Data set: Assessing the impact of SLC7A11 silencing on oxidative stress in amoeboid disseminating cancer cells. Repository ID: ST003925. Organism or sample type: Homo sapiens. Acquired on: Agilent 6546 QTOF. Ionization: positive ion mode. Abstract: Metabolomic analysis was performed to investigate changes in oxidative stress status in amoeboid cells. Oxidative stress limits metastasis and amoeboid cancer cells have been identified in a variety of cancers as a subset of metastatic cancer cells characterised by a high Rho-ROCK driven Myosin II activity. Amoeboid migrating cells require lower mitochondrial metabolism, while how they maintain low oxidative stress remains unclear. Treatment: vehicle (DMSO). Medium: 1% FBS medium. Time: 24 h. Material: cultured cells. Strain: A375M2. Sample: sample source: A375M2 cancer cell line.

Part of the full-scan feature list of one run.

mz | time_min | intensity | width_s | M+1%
277.177 | 18.33 | 5.7e3 | 8 | -
533.361 | 18.33 | 5.6e3 | 13 | 39
474.291 | 18.33 | 5.1e3 | 15 | 48
548.271 | 18.35 | 6.9e3 | 8 | 52
526.289 | 18.35 | 6.2e3 | 7 | 52
381.142 | 18.35 | 6.1e3 | 7 | -
1083.783 | 18.35 | 5.2e3 | 18 | 81
365.190 | 18.38 | 9.1e3 | 7 | 26
389.169 | 18.38 | 7.1e3 | 7 | -
439.169 | 18.38 | 7.0e3 | 10 | -
315.154 | 18.38 | 6.4e3 | 6 | -
309.276 | 18.38 | 5.1e3 | 6 | -
372.362 | 18.40 | 1.4e4 | 17 | -
434.336 | 18.40 | 9.2e3 | 41 | -
421.196 | 18.40 | 9.0e3 | 7 | 28
456.318 | 18.40 | 7.7e3 | 45 | -
411.355 | 18.41 | 2.9e4 | 6 | 28
433.338 | 18.41 | 5.5e3 | 6 | -
566.318 | 18.43 | 1.2e4 | 8 | 43
653.356 | 18.43 | 1.0e4 | 6 | -
480.341 | 18.43 | 1.0e4 | 38 | -
544.335 | 18.43 | 9.3e3 | 8 | 35
539.242 | 18.43 | 6.5e3 | 6 | 38
359.197 | 18.45 | 3.1e4 | 6 | 19
895.581 | 18.45 | 2.4e4 | 6 | 59
397.155 | 18.45 | 9.6e3 | 5 | -
502.323 | 18.45 | 9.6e3 | 32 | 35
311.217 | 18.45 | 5.1e3 | 6 | -
487.323 | 18.45 | 5.1e3 | 12 | -
927.677 | 18.45 | 5.1e3 | 4 | -
324.360 | 18.48 | 6.1e3 | 4 | -
223.110 | 18.50 | 9.1e3 | 7 | -
326.657 | 18.51 | 1.2e4 | 4 | -
524.270 | 18.51 | 1.1e4 | 7 | 40
326.635 | 18.51 | 1.1e4 | 4 | 45
502.288 | 18.51 | 1.1e4 | 7 | 34
326.679 | 18.51 | 9.3e3 | 4 | 27
326.699 | 18.51 | 6.7e3 | 5 | -
546.252 | 18.51 | 6.1e3 | 7 | 34
345.182 | 18.53 | 9.2e3 | 7 | 28
568.333 | 18.53 | 7.2e3 | 8 | -
590.317 | 18.53 | 7.2e3 | 8 | 46
609.331 | 18.55 | 1.6e4 | 8 | 40
429.185 | 18.55 | 5.4e3 | 5 | -
495.216 | 18.56 | 5.7e3 | 5 | -
1053.385 | 18.58 | 8.0e3 | 5 | 59
339.370 | 18.58 | 7.2e3 | 15 | -
353.133 | 18.60 | 1.3e4 | 6 | 24
429.163 | 18.60 | 5.2e3 | 9 | -
550.286 | 18.61 | 1.9e4 | 7 | 29
528.304 | 18.61 | 1.4e4 | 6 | 31
599.232 | 18.61 | 1.2e4 | 5 | 24
572.268 | 18.61 | 9.3e3 | 6 | 28
354.282 | 18.61 | 7.5e3 | 6 | -
346.345 | 18.61 | 5.6e3 | 4 | -
402.355 | 18.63 | 1.2e4 | 34 | -
209.152 | 18.63 | 1.1e4 | 8 | -
372.363 | 18.63 | 1.1e4 | 11 | -
573.167 | 18.63 | 5.3e3 | 7 | -
479.200 | 18.65 | 1.4e4 | 6 | 27
495.174 | 18.65 | 6.7e3 | 6 | -
416.370 | 18.66 | 1.2e4 | 6 | 43
555.367 | 18.68 | 2.5e4 | 17 | 37
440.407 | 18.68 | 2.3e4 | 5 | 33
556.378 | 18.68 | 5.5e3 | 11 | -
333.312 | 18.70 | 6.5e3 | 37 | -
927.665 | 18.70 | 6.2e3 | 16 | -
360.359 | 18.71 | 6.2e3 | 4 | -
566.317 | 18.73 | 8.5e3 | 9 | 28
544.335 | 18.73 | 7.0e3 | 9 | 46
1052.858 | 18.75 | 6.1e3 | 10 | -
299.217 | 18.75 | 5.8e3 | 9 | -
381.143 | 18.78 | 1.2e4 | 6 | 31
399.096 | 18.78 | 5.2e3 | 5 | -
383.122 | 18.80 | 2.8e4 | 6 | 33
247.071 | 18.80 | 1.4e4 | 8 | -
913.513 | 18.80 | 6.3e3 | 7 | 55
707.232 | 18.80 | 5.7e3 | 5 | 45
381.101 | 18.80 | 5.5e3 | 7 | -
358.347 | 18.80 | 5.0e3 | 23 | -
381.086 | 18.81 | 2.3e4 | 6 | 33
895.505 | 18.81 | 1.3e4 | 6 | 68
105.032 | 18.81 | 1.2e4 | 6 | -
551.221 | 18.81 | 7.0e3 | 9 | 37
317.206 | 18.81 | 5.0e3 | 9 | -
340.391 | 18.83 | 2.4e4 | 4 | 21
367.126 | 18.83 | 2.3e4 | 6 | 26
397.138 | 18.83 | 1.1e4 | 6 | 27
581.252 | 18.83 | 7.6e3 | 7 | 34
221.094 | 18.83 | 5.3e3 | 6 | -
542.317 | 18.85 | 7.2e3 | 9 | 37
592.331 | 18.85 | 6.1e3 | 8 | -
487.226 | 18.85 | 5.8e3 | 19 | -
1083.787 | 18.85 | 5.4e3 | 20 | -
413.190 | 18.86 | 2.8e4 | 6 | 24
413.263 | 18.88 | 1.3e4 | 41 | 27
569.380 | 18.88 | 7.9e3 | 21 | -
319.223 | 18.88 | 5.4e3 | 12 | -
550.286 | 18.88 | 5.1e3 | 7 | -
147.079 | 18.90 | 2.5e4 | 6 | 14
